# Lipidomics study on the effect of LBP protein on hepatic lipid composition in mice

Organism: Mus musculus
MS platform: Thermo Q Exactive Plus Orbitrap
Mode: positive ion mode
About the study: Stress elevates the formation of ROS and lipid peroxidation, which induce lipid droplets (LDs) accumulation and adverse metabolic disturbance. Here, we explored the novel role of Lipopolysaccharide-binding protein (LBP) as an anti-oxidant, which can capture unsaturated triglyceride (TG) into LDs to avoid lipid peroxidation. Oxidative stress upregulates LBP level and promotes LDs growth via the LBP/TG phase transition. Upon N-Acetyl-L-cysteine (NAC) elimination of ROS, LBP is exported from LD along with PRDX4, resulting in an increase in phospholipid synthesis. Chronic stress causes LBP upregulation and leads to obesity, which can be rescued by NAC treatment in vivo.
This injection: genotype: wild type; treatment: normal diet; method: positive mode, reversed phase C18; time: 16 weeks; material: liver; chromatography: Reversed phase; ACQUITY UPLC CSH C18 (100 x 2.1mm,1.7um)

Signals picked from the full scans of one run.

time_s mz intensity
57 292.203 6.7e5
57 218.140 6.5e5
57 520.161 6.3e5
57 357.214 5.8e5
57 206.103 5.2e5
57 351.070 4.8e5
57 348.931 4.0e5
57 256.070 3.5e5
57 246.182 3.2e5
57 290.161 2.9e5
57 454.127 2.8e5
58 204.124 1.0e6
58 262.166 1.0e6
58 263.111 8.6e5
58 552.241 8.6e5
58 279.049 8.2e5
58 647.397 8.0e5
58 574.223 6.7e5
58 220.119 6.2e5
58 249.038 5.7e5
58 361.102 5.6e5
58 266.043 5.4e5
58 298.117 5.0e5
58 455.014 4.8e5
58 261.050 4.5e5
58 441.037 4.4e5
58 279.085 4.3e5
60 223.155 1.0e6
60 443.065 8.9e5
60 293.064 8.4e5
60 347.086 7.8e5
60 320.075 7.1e5
60 605.349 5.0e5
60 560.265 4.9e5
60 316.213 4.5e5
60 409.185 4.4e5
61 201.934 1.0e6
61 517.332 9.5e5
61 247.095 8.4e5
61 231.121 7.1e5
61 209.139 6.9e5
61 319.153 6.7e5
61 449.069 6.4e5
61 482.296 6.4e5
61 329.027 5.6e5
61 317.094 5.6e5
61 538.262 5.6e5
61 323.090 5.5e5
61 304.080 5.1e5
61 248.090 3.8e5
61 317.195 2.9e5
61 537.196 2.9e5
61 241.009 2.5e5
63 241.999 8.6e5
63 500.306 8.6e5
63 200.069 6.4e5
63 270.147 6.0e5
63 333.168 5.8e5
63 465.043 5.5e5
63 522.288 5.4e5
63 402.180 4.1e5
63 218.212 4.1e5
63 208.015 4.1e5
63 348.081 3.9e5
63 437.279 3.5e5
63 281.197 3.5e5
63 326.185 3.4e5
63 306.008 3.1e5
63 257.994 2.7e5
63 408.081 1.1e6
63 296.051 9.9e5
63 345.001 7.2e5
63 424.055 6.5e5
63 342.015 5.0e5
63 553.171 3.6e5
63 207.015 3.5e5
63 244.192 2.9e5
63 499.103 2.8e5
63 309.228 2.8e5
63 480.093 2.3e5
63 453.082 2.2e5
63 509.069 1.7e5
65 380.029 7.8e5
65 368.232 6.9e5
65 265.202 6.6e5
65 282.148 5.2e5
65 226.181 5.2e5
65 326.255 2.8e5
65 346.953 2.8e5
65 274.874 2.6e5
65 409.164 2.5e5
65 448.017 2.4e5
65 424.308 2.2e5
65 483.299 2.1e5
65 286.953 1.9e5
65 219.175 1.5e5
66 897.734 6.5e5
66 303.158 6.2e5
66 895.719 4.9e5
66 246.244 3.9e5
